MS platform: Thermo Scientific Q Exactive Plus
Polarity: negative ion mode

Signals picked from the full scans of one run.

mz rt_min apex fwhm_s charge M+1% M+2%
467.2474 12.66 3.6e5 5 1 25 -
361.1328 12.66 2.6e5 3 - - -
448.1742 12.66 1.4e5 2 - - -
442.1391 12.66 1.4e5 2 - - -
379.1437 12.66 1.2e5 3 - - -
301.1083 12.67 5.7e5 3 1 18 -
345.2106 12.67 4.2e5 3 1 20 -
195.1391 12.67 3.6e5 3 - - -
497.2945 12.67 1.9e5 4 1 31 -
492.2346 12.67 1.1e5 2 - - -
493.1365 12.67 1.1e5 3 - - -
885.4852 12.68 4.7e5 3 1 45 12
481.2631 12.68 2.4e5 5 1 28 -
487.3430 12.68 1.7e5 3 1 33 -
258.9160 12.68 1.6e5 34 - - -
425.1183 12.70 5.4e5 3 1 15 -
721.3653 12.70 3.2e5 3 1 32 -
495.2789 12.70 1.3e5 8 - - -
349.1658 12.70 1.2e5 3 - - -
155.8743 12.70 1.1e5 8 - - -
101.9809 12.70 1.2e6 16 - - -
571.1137 12.70 4.3e5 3 1 21 -
190.9286 12.72 1.2e6 39 - - -
445.2838 12.72 9.6e5 3 1 24 -
124.0016 12.72 7.4e5 18 1 3 -
146.9387 12.72 7.2e5 42 - - -
383.3281 12.72 5.1e5 3 - - -
693.4218 12.72 4.5e5 3 1 43 -
267.1968 12.72 4.1e5 3 - - -
287.2230 12.72 2.5e5 3 - - -
129.9758 12.72 2.1e5 14 - - -
102.9488 12.72 1.5e5 39 - - -
575.1088 12.72 1.3e5 3 - - -
392.2920 12.72 1.3e5 2 - - -
461.1018 12.72 1.2e5 3 - - -
384.2757 12.73 1.2e6 6 1 21 -
940.5361 12.73 1.1e6 4 1 34 9
498.2136 12.73 9.6e5 4 1 29 -
423.2868 12.73 7.4e5 3 1 21 6
449.1739 12.73 7.1e5 3 1 28 30
401.2658 12.73 4.5e5 3 1 19 -
84.9907 12.73 4.0e5 19 - - -
345.2107 12.73 3.8e5 4 - - -
511.0962 12.73 3.1e5 5 1 18 -
476.1927 12.73 2.9e5 4 1 28 -
84.0077 12.73 2.7e5 4 - - -
485.1028 12.73 1.9e5 3 - - -
257.1761 12.73 1.8e5 3 - - -
660.4175 12.73 1.8e5 3 1 34 -
550.1073 12.73 1.7e5 3 1 21 -
271.1918 12.73 1.5e5 3 - - -
787.4202 12.73 1.5e5 4 1 39 -
893.5416 12.73 1.4e5 3 1 36 -
785.1954 12.73 1.1e5 3 1 42 -
1007.5229 12.73 1.0e5 4 1 58 -
470.3601 12.74 8.6e5 3 1 27 -
381.2261 12.74 7.8e5 3 1 19 -
376.2342 12.74 5.8e5 3 1 20 -
420.2373 12.74 4.7e5 2 1 21 -
363.2180 12.74 3.7e5 3 - - -
349.2153 12.74 2.4e5 2 1 16 -
474.2629 12.74 2.2e5 3 - - -
978.5451 12.74 2.1e5 5 1 52 20
413.1635 12.74 2.1e5 2 1 22 -
497.1031 12.74 1.4e5 3 - - -
416.3021 12.74 1.3e5 3 - - -
389.2911 12.74 1.2e5 4 - - -
861.4837 12.74 1.1e5 3 - - -
80.0118 12.74 1.0e5 7 - - -
191.0076 12.75 3.3e5 19 1 7 -
528.1416 12.75 2.9e5 3 - - -
168.9868 12.75 2.7e5 25 - - -
415.2704 12.75 2.7e5 3 - - -
293.1759 12.75 2.2e5 5 1 18 -
549.2894 12.75 2.1e5 4 1 28 -
631.3857 12.75 1.4e5 3 - - -
345.0320 12.75 1.2e5 2 - - -
285.2073 12.75 1.0e5 5 - - -
411.3341 12.77 7.6e5 2 1 23 -
545.1206 12.77 7.3e5 3 1 18 -
489.1306 12.77 6.8e5 3 - - -
562.3151 12.77 4.3e5 3 1 30 -
420.2518 12.77 3.0e5 3 1 23 -
224.0930 12.77 2.2e5 3 - - -
506.1208 12.77 1.5e5 3 - - -
535.2734 12.77 1.1e5 3 - - -
446.2372 12.78 3.0e5 3 1 31 -
968.5239 12.78 2.9e5 3 1 49 -
883.5187 12.78 2.6e5 3 1 53 -
829.2228 12.78 1.7e5 4 1 49 -
393.2496 12.78 1.5e5 3 - - -
997.5012 12.78 1.4e5 3 1 45 -
103.2778 12.78 1.4e5 3 - - -
946.5017 12.78 1.1e5 3 1 46 -
384.2756 12.79 1.0e6 3 1 24 -
407.3279 12.79 8.5e5 2 1 27 -
341.1031 12.79 3.5e5 2 - - -
215.1653 12.79 2.8e5 4 - - -
635.1262 12.79 2.0e5 2 - - -
763.1500 12.79 1.7e5 2 - - -
